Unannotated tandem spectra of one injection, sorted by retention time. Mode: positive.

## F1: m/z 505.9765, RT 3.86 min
Moderate: 155.1023,199.1262,221.1402,87.0433,124.0809,131.0688,80.0533,188.1059,111.0712,265.1831,254.1385,178.1160,504.2238,219.1115,503.3068,459.2819,90.0617,180.1092. Major: 133.0858,89.0587,177.1139,102.0675.

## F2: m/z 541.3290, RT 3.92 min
Moderate: 210.1119,124.0776,539.1449,199.1277,221.1436,80.0520,179.1189,87.0409,103.0355,503.3219,539.2416,102.0681,159.0963,538.2856,232.1250,309.1767. Major: 215.1284,133.0853,177.1133,89.0604,166.0890,523.3068.

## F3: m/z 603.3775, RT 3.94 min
Minor: 317.1430,177.1127. Moderate: 603.3785,585.3502,303.1763,567.3354,259.1519,133.0841,216.1302,89.0610,347.2040,586.3502,180.0994,197.1154,568.3556. Major: 215.1269.

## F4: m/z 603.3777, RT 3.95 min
Minor: 177.1114,479.2976,180.0995,197.1182,523.3082. Moderate: 585.3474,603.3768,216.1308,303.1788,567.3312,89.0587,133.0836,586.3620,259.1582,347.2006,568.3388,125.0958. Major: 215.1274.

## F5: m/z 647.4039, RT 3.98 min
Minor: 304.1833,177.1094. Moderate: 647.3993,133.0858,216.1292,259.1523,303.1802,629.3704,611.3708,89.0589,217.1379,347.2079,630.3768. Major: 215.1275.

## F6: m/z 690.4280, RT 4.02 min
Minor: 133.0873,89.0583,656.3926,657.3906,177.1167,674.4138,285.1670,391.2294. Moderate: 673.3951,259.1564,347.2020,216.1292,655.3865,303.1862. Major: 690.4285,215.1263.

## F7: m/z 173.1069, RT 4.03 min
Minor: 132.0029,148.9730. Moderate: 123.0337,144.0740,157.9784,125.9595,89.9389,157.0715,146.0651. Major: 173.1064.

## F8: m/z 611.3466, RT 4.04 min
Moderate: 305.1848,304.1783,303.1669,609.3408,484.2477,181.1020,133.0858,494.4950,124.9130,553.2078,281.1119,353.0241,592.8545,608.3737,403.0390,85.0641,306.1908,320.0895,411.0309,156.9850,328.1197. Major: 180.1011.

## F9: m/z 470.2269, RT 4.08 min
Moderate: 89.0583,302.1539,101.0617,161.0949,200.1375,205.0731,303.1630,229.1264,383.2155,283.1476,347.2384,103.0377,299.1760,156.0748,259.1395,380.0264,409.2018,450.3178,195.1248,197.0527. Major: 301.1570,470.2243.

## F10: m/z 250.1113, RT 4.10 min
Minor: 121.0985,205.9975,233.0069,105.0703,216.0947,184.1461. Moderate: 165.0186,201.0489,152.0629,194.0494,225.0473,188.0767,221.1017,139.9634. Major: 182.0502,250.1119,134.0446.

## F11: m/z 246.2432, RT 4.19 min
Major: 88.0749,176.9001,165.0489,106.0851,178.9890,201.1622,218.9525,211.0772,224.1271,242.1420,146.9743,96.0448,184.2016,211.0471,201.1247,224.0949,101.0790,124.0852,202.0392,93.0678,225.1012,227.0636.

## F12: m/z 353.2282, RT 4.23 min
Moderate: 179.0674,305.1280,340.0094,336.2436,112.0417,343.1801,244.8436,308.2075,297.1689,88.0724,217.1048,292.1898,293.1395,320.2273,235.1318,306.1049,323.1449,312.1446,153.0907,204.1212,297.1159. Major: 353.2292.

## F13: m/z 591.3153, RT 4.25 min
Moderate: 346.1927,406.2112,344.1733,334.1906,421.2343,464.2189,333.1828,300.1459,467.2247,407.2171,285.1592,332.1746,297.1288,347.1987,280.0317,382.2093,407.1500. Major: 466.2312,591.3151,299.1380,589.2991,465.2272.

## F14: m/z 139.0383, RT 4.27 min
Minor: 115.9742,125.9630,121.0772,95.0944. Moderate: 95.0476,121.0289. Major: 139.0384.

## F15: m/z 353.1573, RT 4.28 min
Moderate: 293.1329,233.1145,235.1292,351.2192,294.1312,175.1114,93.0730,179.0980,269.1010,273.1413,211.1340,271.1365,114.0676,151.1100,221.1255,269.1542,351.1721,166.0806,308.0142,275.1364,95.0516. Major: 353.1565.

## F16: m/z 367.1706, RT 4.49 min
Moderate: 247.1315,307.1520,165.1246,308.1811,123.0825,225.1484,105.0687,309.0020,265.1358,324.6742,203.0914,360.6872,237.9896,197.1230,365.1328,203.1760,246.2335,148.1167,125.0944,147.0832,253.1096. Major: 367.1714.

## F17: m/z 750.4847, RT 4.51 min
Moderate: 89.0602,133.0875,748.2434,415.1914,421.1462,427.2451,167.0900,203.1070,297.1062,501.3169,692.3696,577.2399,429.1461,571.0820,435.1672,189.1632,299.1338,243.1539,258.0610,367.0511. Major: 143.1066,750.4897.

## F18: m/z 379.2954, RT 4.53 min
Moderate: 245.1904,120.0903,344.2590,362.2823,83.0877,189.0887,217.1660,227.1814,99.0796,165.0938,102.0953,347.1677,273.1890,160.0806,149.0607,319.1513,133.0975,162.0661,191.0386,377.2285. Major: 379.2998,361.2815.

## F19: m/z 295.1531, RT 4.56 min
Minor: 95.0476,207.1351,255.1317,276.2039,181.1216,193.1361,277.1587,293.1354,121.0888,127.1088,241.1866,204.1261. Moderate: 177.1291,137.0618,235.1303,133.0956,204.1001,147.1223,131.1002,163.0283,226.1288. Major: 295.1501.

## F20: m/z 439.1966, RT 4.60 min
Moderate: 437.2456,379.1695,319.1528,380.1694,343.2684,320.1526,331.2035,259.1265,159.1192,437.1843,376.2546,422.2934,329.0775,378.1903,402.1546,299.0578,134.0579,161.1324,239.1578,211.0135,273.1293. Major: 439.1959.

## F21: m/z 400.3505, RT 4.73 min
Moderate: 348.1840,249.1488,299.2326,381.1920,365.1782,178.0170,314.9250,398.4461,385.7047,332.9374,353.2234,377.1288,127.1057,359.2508,159.1113,185.1407,190.1693,195.0120,229.1047,264.0782,364.2897. Major: 398.3409.

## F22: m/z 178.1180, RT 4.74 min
Major: 119.0510,149.0103,162.9698.

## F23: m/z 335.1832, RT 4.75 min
Moderate: 272.2688,333.2076,283.0605,288.8324,149.0163,272.2156,280.2306,131.0867,112.0314,280.8164,227.1497,278.1387,123.0794,203.1105,219.0989,333.1636,167.0847,251.1629,133.0622,153.8734,156.0924. Major: 335.1847.

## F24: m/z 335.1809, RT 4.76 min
Moderate: 171.1425,123.0403,215.1478,163.1426,262.2336,333.2115,257.1362,316.1457,333.2802,155.1479,333.1404,151.1109,293.1991,89.0570,263.1889,290.2225,216.1879,147.0739,202.9857,143.0988,123.0807. Major: 335.1835.

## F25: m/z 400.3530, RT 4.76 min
Minor: 398.2943,341.1903,349.2967,91.0923,191.1878,169.0957,376.9923,299.2281,344.1479,345.1027,367.0107,398.2284,271.2036,158.9710,363.3251,115.9601,307.1251,317.3209,336.1329,395.1176. Moderate: 398.3385. Major: 400.3568.

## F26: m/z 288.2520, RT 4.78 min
Minor: 155.9710,253.2141,88.0741,213.9687,241.1337,256.8468. Moderate: 242.2421,153.1269,254.1487,242.0266,237.1740,250.9507,85.0626,270.2363,95.0875,181.0948,203.0247,237.1012,262.1466,267.0804,158.1208. Major: 288.2549.

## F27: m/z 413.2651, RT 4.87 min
Minor: 253.1136,279.2133,318.6644,324.1059,375.2836,145.0983. Moderate: 411.2741,411.2021,343.2163,123.1155,162.1410,233.1831,197.1332,259.7280,195.1313,389.2059,175.1488,392.1114,322.2684,323.1446,311.2385. Major: 413.2621.

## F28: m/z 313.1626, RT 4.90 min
Moderate: 311.1850,237.1099,107.0910,209.1187,293.1797,256.1465,233.2264,255.1234,107.0459,133.0809,227.1290,117.0722,225.1463,159.0800,210.1260,218.0932,111.0724,101.0025,294.2057,272.1920,281.0754. Major: 313.1619.

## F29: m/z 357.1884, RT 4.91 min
Minor: 261.1775,238.2240,302.2309,105.0706,249.1826,219.0667,95.0868,149.1299,179.1414,320.2079,263.0750,354.2678,97.0619,154.0401,177.1311,281.1906,317.9106,162.1289,243.1694. Moderate: 355.2587,207.1369. Major: 357.1898.

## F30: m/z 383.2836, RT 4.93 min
Moderate: 365.2543,172.1410. Major: 171.1374.

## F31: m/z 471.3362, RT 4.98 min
Minor: 454.3109. Moderate: 453.3054,172.1414. Major: 171.1377.

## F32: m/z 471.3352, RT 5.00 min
Minor: 133.0842. Moderate: 453.3076,172.1405. Major: 171.1379.

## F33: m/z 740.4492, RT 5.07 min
Minor: 171.1376,595.3282,172.1409,737.4981. Major: 740.4493.

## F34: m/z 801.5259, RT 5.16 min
Moderate: 414.2700,799.5136. Major: 411.2504,412.2533,413.2648.

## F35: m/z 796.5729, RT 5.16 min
Minor: 390.2709,353.2461. Moderate: 412.2548,389.2696,325.2517,413.2639,391.2831,407.2980,372.2616. Major: 411.2508,371.2578,406.2955.

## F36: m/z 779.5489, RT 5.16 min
Minor: 335.2363,374.2747,145.1013. Moderate: 372.2620,390.2711,373.2725,353.2468,355.2630,326.2552,309.2556,147.1163,392.2872,307.2430. Major: 371.2580,389.2683,325.2524,391.2824.

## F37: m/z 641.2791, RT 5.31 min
Minor: 341.1554,145.1027,520.2631,521.2767. Moderate: 582.2642,199.1492,581.2615,579.2759,519.2512,521.2368,461.2133,580.2801,129.0695,402.1975,253.2208,324.2609,115.0505,259.1632,559.2914,342.2206. Major: 641.2820,639.2955.

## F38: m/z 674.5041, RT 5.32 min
Moderate: 175.1349,525.2894,657.4743,672.2923,544.9911,154.9416,567.2599,161.0927,506.7824,435.2278,169.1024,359.1468,80.0549,115.0783,330.2238,437.2000,657.3781. Major: 674.5090,117.0923,357.1464,257.1929,655.3852.

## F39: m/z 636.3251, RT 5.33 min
Moderate: 459.2332,143.0869,581.2559,636.3306,580.2988,319.1906,460.2422,560.2805,81.0688,145.1000,633.3694,184.1283,200.1503,377.2305,634.3981. Major: 199.1485,559.2725,257.1888,557.2964,579.2774,497.2714,519.2516.

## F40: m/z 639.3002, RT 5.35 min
Moderate: 579.2828,521.2347,559.2581,560.2652,145.0992,175.1075,185.1539,331.1884,346.7056,637.2935,177.1159,120.0891,200.1474,319.1885,637.4053,399.2191,259.1505,587.3854,313.2606. Major: 639.3029,199.1492,581.2501.

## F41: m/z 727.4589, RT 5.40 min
Minor: 323.2583,333.2027,337.2240,358.2845,410.3200,434.2961. Moderate: 433.2921,357.2789,725.3347,336.2206. Major: 415.2820,335.2173,416.2835.

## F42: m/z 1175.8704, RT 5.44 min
Minor: 337.2519. Moderate: 786.5963,784.5811,375.2888,355.2633,373.2740,339.2674. Major: 357.2789,785.5927,783.5773,358.2822.

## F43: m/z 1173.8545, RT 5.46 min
Minor: 376.2919,359.2869. Moderate: 358.2815,784.5795,373.2730,355.2640,375.2883,786.5969,339.2693,337.2506. Major: 357.2787,783.5783,785.5942.

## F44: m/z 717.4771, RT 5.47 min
Minor: 319.2427,221.1534,225.1637,183.1145. Moderate: 356.2676,374.2754,358.2821,338.2562,375.2830,285.2189,161.1317,229.1581. Major: 355.2630,373.2747,357.2781,337.2519.

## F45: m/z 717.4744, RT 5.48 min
Minor: 129.0698,167.1082,303.2348,175.1484,313.2250. Moderate: 337.2510,356.2662,374.2782,358.2812,87.0429,159.1168,643.3337,339.2638,247.1709,375.2878,283.2066,213.1688,225.1607,338.2541. Major: 373.2730,355.2630,357.2797.

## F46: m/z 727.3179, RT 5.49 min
Moderate: 433.2927,667.2969,665.3157,285.1779,340.2517,607.2776,605.3056,365.2084,323.2600,427.2038,485.2556,144.0903,606.2979,416.2844,724.3389. Major: 727.3170,413.2658,725.3334,339.2500,415.2786,225.1664,414.2673.

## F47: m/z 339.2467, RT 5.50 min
Moderate: 279.2093,159.1194,133.0636,137.0978,337.2701,283.1138,239.1698,135.0808,158.9862,177.0563,119.0880,184.0858,153.1657,97.0611,275.2108,277.1455,323.1576,121.1050,255.1741. Major: 337.1642,337.2354,337.2021.

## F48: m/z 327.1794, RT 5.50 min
Moderate: 190.1276,293.2111,202.1313,119.0861,149.1303,89.0601,193.1302,198.0992,305.0859,280.2703,185.0318,189.1617,85.0627,95.0489,161.0990,283.1556,325.1585,191.1764,147.1178,306.1994,325.0658. Major: 327.1783.

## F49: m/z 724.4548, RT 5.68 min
Minor: 649.4512,257.2523,385.1805,133.0826,645.4927,551.3026,720.4896,200.1772,199.1711,665.3074,646.5129,177.1167,523.2498. Moderate: 644.4904. Major: 724.4541.

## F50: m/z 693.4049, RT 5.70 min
Minor: 635.3952,363.1931,371.1618,199.1705,199.1288,690.4718,495.2280,189.1615,522.2533,687.3846,192.0964,528.2832,367.2001,683.4567,200.1788,325.2281,495.3301,620.3902,255.1819,387.1278. Moderate: 691.4568. Major: 693.4036.

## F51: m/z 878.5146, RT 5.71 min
Minor: 89.0611. Moderate: 783.5322,803.5759,777.5759. Major: 781.5320,782.5319.

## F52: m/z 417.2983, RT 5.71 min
Moderate: 237.2191,313.2559,121.0990,135.1149,177.1686,199.1706,297.2050,237.1816,109.1000,284.2560,97.1038,165.0894,281.1374,319.2870,175.1444. Major: 312.2546,399.2876,133.0642,145.0597,106.0489,415.2688,163.0702.

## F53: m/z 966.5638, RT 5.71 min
Minor: 866.6412,89.0587,870.6586. Moderate: 871.5944,865.6292,872.5850. Major: 869.5803,870.5862.

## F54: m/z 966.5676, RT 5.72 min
Minor: 866.6224,891.6132,964.4801,966.5667,343.2204,257.2497. Moderate: 871.5901,865.6317. Major: 869.5788,870.5834.

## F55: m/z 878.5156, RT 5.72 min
Minor: 133.0850,803.5682,777.5812,797.5046,776.5879. Moderate: 783.5367. Major: 781.5292,782.5351.

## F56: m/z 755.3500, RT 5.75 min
Moderate: 695.3229,513.2893,89.0570,635.3182,233.7946,177.1553,751.4645,672.5048,131.0794,79.0571,253.2017,383.1708,453.2692,171.1382,213.1594,395.2296,575.2834. Major: 755.3526,753.3723,751.3907,752.3971,693.3575.

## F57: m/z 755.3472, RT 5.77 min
Moderate: 695.3248,751.3844,693.3464,633.3278,696.3408,694.3483,636.3176,89.0604,516.2648,635.3065,697.3313,671.4967,751.4544,254.1990,672.5204,753.5231,188.1183,119.0886,740.5380. Major: 753.3668,755.3502,752.3950.

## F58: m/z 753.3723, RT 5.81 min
Moderate: 671.4935,313.2180,631.4313,197.1299,693.3489,177.1131,749.4657,131.0847,710.4554,695.3318,199.1484,632.4349,89.0574,513.2829,575.2889,676.3621,674.3636,133.0914,253.1947,694.3555. Major: 751.3871,753.3696.

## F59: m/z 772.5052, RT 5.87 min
Moderate: 694.4822,117.0888,175.1340,233.1769,177.1092,115.0750,770.4165,695.4780,769.3821,489.0611,133.0868,216.1325,89.0584,281.2476,197.1149,303.1838,291.2070,297.1953. Major: 171.1369,215.1276,772.5060,693.4808.

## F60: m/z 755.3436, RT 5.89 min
Minor: 693.3408,129.0677,513.2794. Moderate: 753.3638,695.3269,751.3854,253.1947,752.3947,696.3199,635.3043,313.2191,171.1361. Major: 755.3450,753.4973.

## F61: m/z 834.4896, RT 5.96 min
Minor: 733.5504. Moderate: 739.5101,89.0590. Major: 737.5048,738.5048.

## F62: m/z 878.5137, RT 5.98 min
Moderate: 783.5380. Major: 781.5283,782.5338.

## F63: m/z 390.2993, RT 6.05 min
Moderate: 354.2822,133.1010,251.1877,195.1361,358.2809,171.0166,129.0618,213.1575,86.0951,215.1798,254.1837,153.1277,167.0685,263.2173,188.1550,149.0945,231.1718,373.2180,367.1574,388.3399,95.0861. Major: 390.2969.

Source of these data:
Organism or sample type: Homo sapiens
Mass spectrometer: maXis impact HD
Run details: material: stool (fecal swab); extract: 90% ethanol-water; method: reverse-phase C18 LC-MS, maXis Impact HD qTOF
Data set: American Gut Phase 1 - Metabolomics
Tags: human, stool, fecal, metabolome
Repository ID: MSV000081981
